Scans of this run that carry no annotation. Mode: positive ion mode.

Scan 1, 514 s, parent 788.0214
	99.0859[61]
	117.0950[159]
	157.1064[60]
	157.1268[82]
	175.1377[151]
	233.1746[63]
	389.2545[64]
	447.2920[64]
	681.4067[60]
	788.0161[999]

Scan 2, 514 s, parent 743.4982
	99.0847[56]
	117.0962[131]
	157.1075[54]
	175.1365[85]
	233.1757[44]
	389.2511[74]
	447.2961[65]
	505.3370[59]
	709.4365[63]
	743.4871[999]

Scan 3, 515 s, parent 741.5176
	115.0794[261]
	117.0952[999]
	157.1261[250]
	175.1366[485]
	233.1782[453]
	389.2525[308]
	419.2281[255]
	447.2974[391]
	496.3266[253]
	505.3376[305]

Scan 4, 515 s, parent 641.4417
	117.0951[118]
	175.1380[72]
	313.2022[84]
	371.2439[77]
	389.2488[58]
	447.2957[136]
	505.3343[78]
	563.3732[59]
	581.0572[76]
	641.4363[999]

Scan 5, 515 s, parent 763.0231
	115.0805[453]
	117.0958[999]
	175.1371[663]
	233.1801[582]
	389.2496[554]
	405.2115[324]
	759.0035[326]
	759.5138[791]
	759.8508[339]
	760.5267[326]

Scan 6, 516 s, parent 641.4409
	117.0960[108]
	175.1373[106]
	233.1785[57]
	331.2137[44]
	389.2518[78]
	447.2940[139]
	505.3402[69]
	563.3753[68]
	621.4222[48]
	641.4373[999]

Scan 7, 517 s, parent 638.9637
	117.0952[811]
	175.1376[513]
	389.2531[432]
	447.2905[484]
	505.3353[423]
	635.4145[522]
	635.7444[999]
	636.0847[915]
	636.4172[302]
	636.7441[222]

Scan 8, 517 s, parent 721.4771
	103.0437[46]
	117.0946[106]
	157.1266[52]
	175.1374[107]
	389.2508[50]
	433.2412[42]
	447.2971[38]
	607.3664[46]
	718.4587[48]
	721.4757[999]

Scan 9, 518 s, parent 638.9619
	117.0945[466]
	175.1357[374]
	233.1764[331]
	389.2529[464]
	505.3398[362]
	563.3793[348]
	635.4178[999]
	635.7493[974]
	636.0833[987]
	636.4192[445]

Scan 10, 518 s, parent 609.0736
	135.1212[224]
	189.1665[178]
	257.2284[211]
	367.3342[244]
	369.3549[999]
	370.3566[311]
	385.3487[380]
	606.0602[388]
	606.3947[330]
	606.7307[174]

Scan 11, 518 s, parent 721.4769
	99.0842[43]
	115.0796[64]
	117.0965[106]
	175.1371[135]
	186.1282[42]
	313.2014[52]
	389.2504[49]
	447.2959[51]
	607.3580[61]
	721.4728[999]

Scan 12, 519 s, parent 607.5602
	117.0937[142]
	135.1194[181]
	203.1842[185]
	285.2600[155]
	331.2117[145]
	369.3552[999]
	370.3578[277]
	385.3482[317]
	447.2974[148]
	605.3828[156]

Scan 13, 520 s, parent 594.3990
	117.0941[360]
	175.1358[312]
	313.2020[346]
	389.2512[423]
	407.1895[280]
	447.2854[250]
	581.3140[307]
	591.3816[999]
	591.7205[990]
	592.0569[568]

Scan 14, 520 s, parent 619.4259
	108.0913[319]
	115.0793[403]
	117.0964[999]
	133.0903[347]
	175.1362[477]
	313.1994[451]
	389.2577[602]
	455.2779[270]
	481.2590[261]
	505.3290[315]

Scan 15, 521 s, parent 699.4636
	87.0490[40]
	115.0800[41]
	117.0955[151]
	157.1250[47]
	175.1372[90]
	233.1747[48]
	389.2514[58]
	621.3900[45]
	697.4203[60]
	699.4624[999]

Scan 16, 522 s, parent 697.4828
	117.0955[999]
	133.0885[286]
	175.1367[437]
	233.1799[210]
	389.2514[197]
	447.2552[157]
	505.3031[185]
	563.3535[245]
	621.3790[182]
	695.7270[163]

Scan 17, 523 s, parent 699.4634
	115.0799[51]
	117.0952[102]
	175.1354[59]
	186.1229[49]
	233.1807[48]
	447.2610[49]
	639.4275[52]
	639.7633[65]
	697.4203[63]
	699.4622[999]

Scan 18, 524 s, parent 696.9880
	117.0946[735]
	133.0907[716]
	157.1248[697]
	175.1392[729]
	389.2523[614]
	447.2918[713]
	621.3842[538]
	639.4297[802]
	693.4705[999]
	693.9754[614]

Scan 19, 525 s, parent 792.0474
	115.0799[407]
	117.0959[993]
	157.1250[433]
	175.1353[999]
	186.1296[541]
	233.1781[553]
	389.2538[354]
	447.2938[317]
	505.3332[339]
	788.5275[369]

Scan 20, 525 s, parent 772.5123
	103.0436[50]
	117.0948[127]
	157.1261[48]
	175.1353[114]
	186.1276[57]
	233.1786[70]
	389.2537[51]
	709.4339[51]
	767.4799[52]
	772.5081[999]

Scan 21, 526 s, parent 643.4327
	115.0791[130]
	117.0964[226]
	175.1353[152]
	389.2505[176]
	640.0831[582]
	640.4196[999]
	640.7555[537]
	640.9281[176]
	641.0850[338]
	641.4327[601]

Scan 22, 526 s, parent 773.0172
	99.0856[65]
	115.0793[79]
	117.0948[187]
	175.1366[135]
	186.1264[59]
	233.1772[90]
	389.2492[75]
	447.2910[97]
	709.4348[71]
	773.0064[999]

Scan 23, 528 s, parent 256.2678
	69.0758[92]
	70.0710[81]
	83.0895[53]
	84.0867[279]
	98.1007[154]
	238.2556[342]
	239.2644[57]
	256.2656[999]

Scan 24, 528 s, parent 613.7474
	117.0963[427]
	175.1331[326]
	389.2528[461]
	447.2919[406]
	448.2952[279]
	563.3726[282]
	610.7319[999]
	611.0688[614]
	611.4039[513]
	611.7313[467]

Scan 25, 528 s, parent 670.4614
	117.0948[102]
	175.1361[92]
	233.1779[69]
	389.2529[77]
	447.2945[179]
	505.3347[78]
	563.3724[95]
	621.4158[67]
	667.7321[78]
	670.4562[999]

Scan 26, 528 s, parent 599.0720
	103.0433[513]
	115.0798[404]
	117.0954[999]
	175.1370[716]
	331.2068[461]
	389.2525[545]
	447.2899[509]
	596.0620[707]
	596.3894[890]
	596.7256[351]

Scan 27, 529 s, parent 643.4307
	115.0764[124]
	117.0951[188]
	133.0883[157]
	175.1360[140]
	505.3324[130]
	640.0806[855]
	640.4177[999]
	640.7567[511]
	641.0860[373]
	641.4321[343]

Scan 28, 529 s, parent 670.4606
	117.0949[93]
	157.1093[43]
	175.1367[81]
	389.2523[82]
	447.2950[75]
	505.3369[87]
	563.3777[44]
	621.4171[68]
	668.4048[43]
	670.4567[999]

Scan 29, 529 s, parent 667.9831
	115.0802[457]
	117.0962[999]
	157.1255[443]
	175.1351[746]
	389.2485[680]
	447.2936[832]
	505.3351[509]
	563.3759[553]
	664.4275[990]
	664.7596[570]

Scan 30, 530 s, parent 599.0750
	117.0956[629]
	175.1356[723]
	331.2104[588]
	371.2448[453]
	389.2502[752]
	447.2986[744]
	595.3293[455]
	596.0546[936]
	596.3905[999]
	596.7234[648]

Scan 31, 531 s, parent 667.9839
	117.0945[487]
	175.1367[263]
	389.2529[293]
	447.2922[337]
	505.3351[270]
	563.3802[241]
	664.0932[235]
	664.4287[999]
	664.7620[952]
	665.0934[389]

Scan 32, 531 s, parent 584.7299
	117.0952[484]
	299.1417[999]
	319.1406[244]
	389.2528[291]
	505.3361[369]
	581.3824[333]
	581.7222[369]
	582.0505[319]
	582.3697[950]
	582.8702[878]

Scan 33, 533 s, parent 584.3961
	117.0952[104]
	299.1415[999]
	300.1461[154]
	389.2553[113]
	447.2996[112]
	581.3807[257]
	581.7147[367]
	582.0528[170]
	582.3693[346]
	582.8670[172]

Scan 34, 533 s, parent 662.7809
	117.0949[999]
	157.1281[430]
	175.1367[967]
	177.1147[398]
	447.2982[400]
	659.4321[873]
	659.6962[409]
	659.7643[715]
	660.1057[494]
	660.4470[458]

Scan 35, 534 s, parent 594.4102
	117.0954[999]
	133.0902[377]
	175.1355[421]
	389.2559[770]
	407.2268[367]
	447.2914[626]
	505.3337[561]
	563.3638[425]
	592.1349[343]
	592.3795[410]

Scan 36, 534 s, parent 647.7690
	87.0490[548]
	99.0836[609]
	103.0428[471]
	117.0951[999]
	157.1257[588]
	175.1368[810]
	233.1753[492]
	447.2920[710]
	644.7452[621]
	645.0897[525]

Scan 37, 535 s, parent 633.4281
	103.0431[383]
	115.0814[386]
	117.0954[999]
	133.0918[334]
	175.1351[797]
	354.0784[331]
	609.3702[376]
	630.0687[416]
	630.4047[545]
	631.4073[327]

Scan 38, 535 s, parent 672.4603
	117.0944[251]
	133.0901[214]
	157.1263[157]
	175.1354[251]
	177.1153[157]
	615.0837[188]
	669.4446[353]
	669.9518[338]
	670.4569[999]
	670.9575[763]

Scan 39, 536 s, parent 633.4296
	103.0440[765]
	117.0944[999]
	133.0889[546]
	157.1268[528]
	175.1364[996]
	233.1750[577]
	389.2527[805]
	447.2943[610]
	630.0770[905]
	631.3948[607]

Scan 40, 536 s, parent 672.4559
	117.0953[240]
	133.0900[189]
	157.1264[130]
	175.1381[189]
	177.1167[124]
	505.3276[128]
	614.7454[142]
	669.4502[325]
	669.9493[164]
	670.4575[999]

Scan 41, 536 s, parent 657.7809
	87.0491[262]
	89.0646[309]
	99.0859[355]
	103.0433[265]
	117.0957[999]
	133.0901[564]
	175.1355[455]
	389.2539[361]
	447.2971[491]
	505.3322[285]

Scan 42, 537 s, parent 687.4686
	117.0953[999]
	133.0890[336]
	175.1349[517]
	233.1794[324]
	331.2112[348]
	389.2504[484]
	447.2938[459]
	505.3345[340]
	563.3819[399]
	629.7628[339]

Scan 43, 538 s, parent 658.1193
	87.0489[348]
	99.0854[527]
	115.0801[566]
	117.0947[999]
	133.0896[439]
	175.1374[458]
	389.2538[510]
	447.2906[346]
	505.3349[499]
	563.3697[410]

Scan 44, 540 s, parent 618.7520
	117.0947[875]
	157.1262[394]
	175.1357[395]
	233.1783[339]
	389.2509[485]
	447.2955[685]
	505.3383[392]
	615.4053[999]
	615.7368[924]
	616.0766[530]

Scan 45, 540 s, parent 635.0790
	117.0948[224]
	133.0886[93]
	175.1361[138]
	313.2007[109]
	389.2497[119]
	407.1903[81]
	447.2917[198]
	505.3359[149]
	563.3754[91]
	635.0739[999]

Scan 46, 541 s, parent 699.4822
	117.0947[79]
	175.1376[56]
	233.1790[50]
	389.2499[74]
	447.2919[99]
	505.3331[103]
	563.3751[51]
	621.4184[51]
	679.4627[53]
	699.4774[999]

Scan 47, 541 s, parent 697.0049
	99.0847[422]
	115.0798[517]
	117.0947[999]
	175.1362[967]
	233.1788[634]
	389.2502[824]
	447.2922[641]
	505.3352[797]
	563.3748[430]
	621.4169[589]

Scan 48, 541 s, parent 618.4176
	87.0503[184]
	117.0952[293]
	175.1352[174]
	389.2517[166]
	447.2944[171]
	615.0610[173]
	615.4034[999]
	615.7440[970]
	616.0758[668]
	616.4064[271]

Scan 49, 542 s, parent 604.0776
	117.0947[567]
	175.1351[350]
	313.2001[307]
	389.2514[581]
	447.2931[507]
	505.3390[574]
	563.3748[519]
	600.7339[614]
	601.0616[999]
	601.4012[395]

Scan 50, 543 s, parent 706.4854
	89.0648[521]
	99.0849[571]
	115.0801[352]
	117.0948[979]
	133.0902[999]
	157.1248[357]
	175.1369[730]
	177.1155[507]
	233.1779[428]
	649.1092[411]

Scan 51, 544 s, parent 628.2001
	223.0669[624]
	225.0463[304]
	281.0533[162]
	285.0124[454]
	299.0638[579]
	355.0720[999]
	356.0725[389]
	357.0710[180]
	359.0313[278]
	371.1037[199]

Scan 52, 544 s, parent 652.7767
	103.0429[478]
	115.0782[392]
	117.0945[999]
	133.0889[416]
	175.1364[857]
	447.2900[495]
	505.3319[409]
	649.4199[807]
	649.7526[814]
	650.0841[443]

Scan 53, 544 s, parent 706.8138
	99.0843[339]
	115.0784[310]
	117.0951[999]
	133.0906[462]
	144.0818[338]
	157.1262[479]
	175.1351[582]
	233.1774[357]
	648.7742[382]
	649.1005[329]

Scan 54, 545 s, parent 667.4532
	99.0856[355]
	117.0940[999]
	157.1271[463]
	389.2509[353]
	447.2927[350]
	563.3783[335]
	664.0904[500]
	664.4351[906]
	664.7682[521]
	665.4326[335]

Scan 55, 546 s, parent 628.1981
	223.0665[620]
	225.0467[256]
	285.0127[423]
	299.0646[683]
	300.0644[199]
	355.0718[999]
	356.0725[386]
	359.0306[270]
	371.1037[255]
	625.0717[194]

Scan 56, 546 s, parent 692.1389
	87.0491[412]
	99.0859[411]
	115.0806[391]
	117.0948[999]
	133.0906[439]
	157.1250[502]
	175.1367[672]
	177.1167[451]
	233.1773[580]
	389.2461[390]

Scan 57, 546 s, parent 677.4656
	87.0493[456]
	99.0842[317]
	117.0954[999]
	133.0892[342]
	157.1261[264]
	175.1363[531]
	177.1169[276]
	233.1777[332]
	389.2439[355]
	674.4511[330]

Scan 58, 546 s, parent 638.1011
	87.0490[727]
	99.0855[293]
	117.0954[433]
	157.1272[267]
	175.1358[362]
	371.2433[206]
	505.3413[283]
	635.0747[217]
	635.1508[999]
	636.1483[609]

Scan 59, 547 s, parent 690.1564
	103.0442[354]
	117.0959[789]
	133.0912[443]
	157.1254[410]
	175.1356[999]
	233.1756[373]
	687.0803[435]
	687.4144[439]
	688.1157[373]
	688.4436[362]

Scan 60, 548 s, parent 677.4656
	89.0647[579]
	99.0852[576]
	115.0798[442]
	117.0956[969]
	133.0917[999]
	175.1364[739]
	233.1779[543]
	389.2534[485]
	447.2940[647]
	674.4396[467]

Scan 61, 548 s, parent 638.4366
	87.0488[773]
	103.0442[310]
	117.0953[999]
	175.1354[649]
	389.2505[450]
	447.2970[467]
	505.3363[386]
	563.3839[288]
	635.0902[301]
	636.1467[367]

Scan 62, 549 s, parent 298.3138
	71.0908[51]
	184.8923[102]
	298.3136[999]

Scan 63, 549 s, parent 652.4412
	117.0953[296]
	133.0884[121]
	175.1359[130]
	389.2523[135]
	447.2958[140]
	505.3359[145]
	649.4284[999]
	649.7649[791]
	650.0953[635]
	650.4290[293]

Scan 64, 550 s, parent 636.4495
	87.0491[432]
	117.0946[575]
	133.0890[341]
	175.1365[471]
	389.2522[371]
	621.4253[294]
	633.1482[268]
	634.1552[295]
	634.4049[290]
	634.7527[999]

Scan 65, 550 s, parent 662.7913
	87.0497[584]
	99.0851[653]
	117.0959[999]
	133.0902[615]
	157.1265[443]
	175.1363[570]
	389.2535[539]
	447.2934[524]
	659.4351[498]
	659.6929[473]

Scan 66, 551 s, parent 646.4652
	99.0840[565]
	115.0786[398]
	117.0945[932]
	133.0906[999]
	175.1365[624]
	447.2910[436]
	563.3792[388]
	623.3967[387]
	643.1655[554]
	643.4131[791]

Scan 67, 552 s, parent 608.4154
	99.0848[422]
	103.0433[532]
	117.0952[902]
	157.1262[403]
	175.1366[825]
	389.2510[840]
	447.2962[999]
	505.3370[630]
	563.3752[459]
	605.3954[575]

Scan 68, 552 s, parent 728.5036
	117.0951[116]
	175.1365[81]
	233.1778[49]
	389.2518[84]
	447.2956[98]
	505.3372[72]
	563.3755[71]
	621.4165[66]
	679.4607[56]
	728.4988[999]

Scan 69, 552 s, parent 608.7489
	115.0797[525]
	117.0938[637]
	175.1361[729]
	313.2022[714]
	389.2500[777]
	390.2522[617]
	391.1952[589]
	447.2950[999]
	505.3347[706]
	606.0690[650]

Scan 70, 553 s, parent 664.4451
	87.0486[85]
	115.0810[88]
	117.0941[186]
	175.1355[170]
	389.2511[148]
	447.2938[166]
	505.3321[156]
	563.3774[111]
	621.4138[90]
	664.4403[999]

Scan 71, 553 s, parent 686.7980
	87.0488[367]
	115.0803[625]
	117.0947[999]
	133.0905[381]
	175.1375[468]
	505.3367[408]
	683.4398[663]
	684.4539[557]
	684.9611[348]
	685.2132[347]

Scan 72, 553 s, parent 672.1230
	99.0855[375]
	115.0804[353]
	117.0957[696]
	133.0896[354]
	175.1371[728]
	447.2980[326]
	669.0959[313]
	669.4340[999]
	669.9327[679]
	670.4448[444]

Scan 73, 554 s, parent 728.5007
	115.0796[48]
	117.0947[99]
	175.1358[94]
	186.1266[53]
	389.2494[74]
	447.2936[102]
	505.3344[91]
	563.3763[104]
	621.4187[65]
	728.4968[999]

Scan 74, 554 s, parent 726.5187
	115.0797[506]
	117.0959[999]
	133.0903[446]
	157.1270[519]
	175.1358[770]
	233.1764[516]
	389.2498[692]
	447.2916[801]
	505.3338[593]
	563.3727[506]

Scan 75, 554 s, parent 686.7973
	99.0842[452]
	115.0784[467]
	117.0951[999]
	133.0908[378]
	175.1367[618]
	233.1783[405]
	683.4411[796]
	683.7755[537]
	684.9607[377]
	685.2114[503]

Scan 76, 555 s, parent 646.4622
	117.0960[613]
	389.2486[462]
	447.2944[495]
	505.3343[408]
	643.0528[331]
	643.3928[396]
	643.7173[334]
	644.0820[902]
	644.4194[999]
	644.7516[563]

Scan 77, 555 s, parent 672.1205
	87.0489[120]
	99.0857[95]
	117.0937[176]
	133.0891[118]
	175.1361[172]
	669.0893[129]
	669.4326[999]
	669.7634[102]
	669.9317[846]
	670.4378[379]

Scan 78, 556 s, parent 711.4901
	87.0484[251]
	89.0645[370]
	117.0954[999]
	133.0901[666]
	157.1258[288]
	175.1361[718]
	177.1172[360]
	233.1758[270]
	708.1233[299]
	708.4617[295]

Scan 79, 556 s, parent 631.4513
	117.0950[766]
	133.0903[487]
	175.1367[646]
	389.2510[631]
	447.2942[797]
	505.3351[738]
	628.7185[631]
	629.0392[461]
	629.4089[999]
	629.7451[988]

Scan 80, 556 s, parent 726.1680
	115.0805[534]
	117.0943[999]
	175.1364[888]
	233.1779[544]
	389.2527[416]
	447.2943[370]
	505.3366[371]
	563.3741[371]
	722.4734[416]
	722.8011[402]

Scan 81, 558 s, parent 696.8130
	99.0861[385]
	115.0804[407]
	117.0952[999]
	133.0906[580]
	157.1256[316]
	175.1363[701]
	177.1162[418]
	233.1771[439]
	389.2536[439]
	447.2930[333]

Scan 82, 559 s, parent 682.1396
	89.0648[574]
	115.0806[546]
	117.0952[960]
	133.0904[681]
	157.1269[653]
	175.1375[999]
	177.1151[468]
	233.1776[556]
	679.4487[573]
	679.6880[479]

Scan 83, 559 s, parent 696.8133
	99.0846[430]
	117.0949[999]
	133.0898[700]
	157.1240[421]
	175.1376[700]
	177.1156[459]
	233.1770[422]
	447.2916[393]
	563.3746[387]
	693.4544[553]

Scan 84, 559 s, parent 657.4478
	87.0498[291]
	115.0801[286]
	117.0946[637]
	175.1361[511]
	363.1656[297]
	447.2953[416]
	505.3352[474]
	654.0967[640]
	654.4321[999]
	654.7665[308]

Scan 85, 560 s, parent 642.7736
	117.0949[944]
	133.0892[484]
	157.1247[532]
	175.1368[537]
	389.2531[993]
	447.2937[999]
	505.3364[602]
	563.3773[607]
	640.4125[932]
	640.9106[616]

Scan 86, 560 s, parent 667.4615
	87.0491[509]
	99.0846[358]
	115.0801[407]
	117.0948[999]
	133.0912[632]
	157.1268[416]
	175.1355[550]
	447.2951[354]
	651.4340[312]
	664.1001[375]

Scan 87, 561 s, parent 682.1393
	115.0793[440]
	117.0954[999]
	133.0898[631]
	157.1239[493]
	175.1358[731]
	233.1765[427]
	389.2505[406]
	447.2885[566]
	505.3340[449]
	679.4606[519]

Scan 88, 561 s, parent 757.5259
	117.0953[192]
	157.1259[99]
	175.1363[157]
	186.1285[93]
	389.2523[105]
	447.2942[169]
	505.3338[146]
	563.3779[127]
	621.4202[112]
	757.5210[999]

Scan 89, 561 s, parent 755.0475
	117.0955[999]
	157.1255[332]
	175.1359[903]
	233.1782[419]
	389.2527[332]
	447.2929[412]
	505.3347[410]
	563.3790[417]
	621.4153[338]
	751.8163[363]

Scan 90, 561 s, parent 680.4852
	117.0954[785]
	133.0888[492]
	175.1355[733]
	389.2523[459]
	447.2924[439]
	505.3358[534]
	621.4189[455]
	678.1080[792]
	678.4396[999]
	678.7781[702]

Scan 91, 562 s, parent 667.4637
	87.0490[465]
	89.0649[296]
	117.0957[999]
	133.0897[610]
	175.1374[729]
	233.1778[358]
	389.2524[354]
	447.2928[328]
	505.3353[298]
	563.3748[315]

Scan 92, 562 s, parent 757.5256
	117.0950[161]
	175.1368[119]
	233.1784[90]
	389.2533[103]
	447.2928[134]
	505.3352[132]
	563.3770[125]
	621.4149[102]
	679.4603[82]
	757.5203[999]

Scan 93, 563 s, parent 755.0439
	117.0951[948]
	157.1261[418]
	175.1365[999]
	233.1771[444]
	389.2536[527]
	447.2935[647]
	505.3346[649]
	563.3768[483]
	621.4172[446]
	679.4623[403]

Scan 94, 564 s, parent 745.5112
	117.0954[999]
	157.1271[454]
	175.1366[800]
	233.1779[437]
	389.2502[412]
	447.2916[540]
	505.3350[408]
	621.4194[423]
	679.4636[451]
	745.5192[558]

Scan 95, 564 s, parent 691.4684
	87.0490[999]
	99.0859[597]
	115.0799[479]
	117.0947[964]
	157.1288[597]
	175.1361[968]
	233.1772[478]
	447.2919[653]
	688.1096[536]
	688.4405[481]

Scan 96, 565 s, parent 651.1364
	117.0958[572]
	175.1366[826]
	447.2920[901]
	505.3362[647]
	648.4376[770]
	648.6887[893]
	648.7598[675]
	648.9401[564]
	649.0884[999]
	649.4286[563]

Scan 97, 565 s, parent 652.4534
	117.0951[925]
	133.0906[471]
	175.1371[758]
	389.2532[799]
	447.2916[999]
	505.3385[678]
	563.3744[714]
	621.4170[518]
	649.0923[607]
	649.4252[629]

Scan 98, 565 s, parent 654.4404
	117.0953[191]
	133.0904[75]
	157.1268[82]
	175.1359[79]
	349.1853[78]
	389.2518[169]
	447.2913[205]
	505.3346[117]
	563.3738[126]
	654.4352[999]

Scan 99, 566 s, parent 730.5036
	87.0489[361]
	99.0848[493]
	117.0953[999]
	133.0904[537]
	175.1387[689]
	233.1767[380]
	727.1400[523]
	727.4777[519]
	727.8125[447]
	728.4978[407]

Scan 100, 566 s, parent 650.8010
	117.0953[561]
	175.1371[530]
	389.2483[462]
	447.2911[429]
	505.3335[439]
	648.4375[386]
	648.6940[406]
	648.7560[876]
	648.9410[385]
	649.0889[999]

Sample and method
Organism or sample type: Mus musculus
MS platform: impact
Material: feces
Health: Chagas disease (infected)
Treatment: Trypanosoma cruzi infection (CL+Luc)
Latitude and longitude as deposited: 32.84 N, 117.26 W
Time: day 21 post-infection
Method: LC-MS C18 positive ESI, maXis Impact
Extract: 50% methanol
Infection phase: post
Keywords: Chagas, fecal, Trypanosoma cruzi
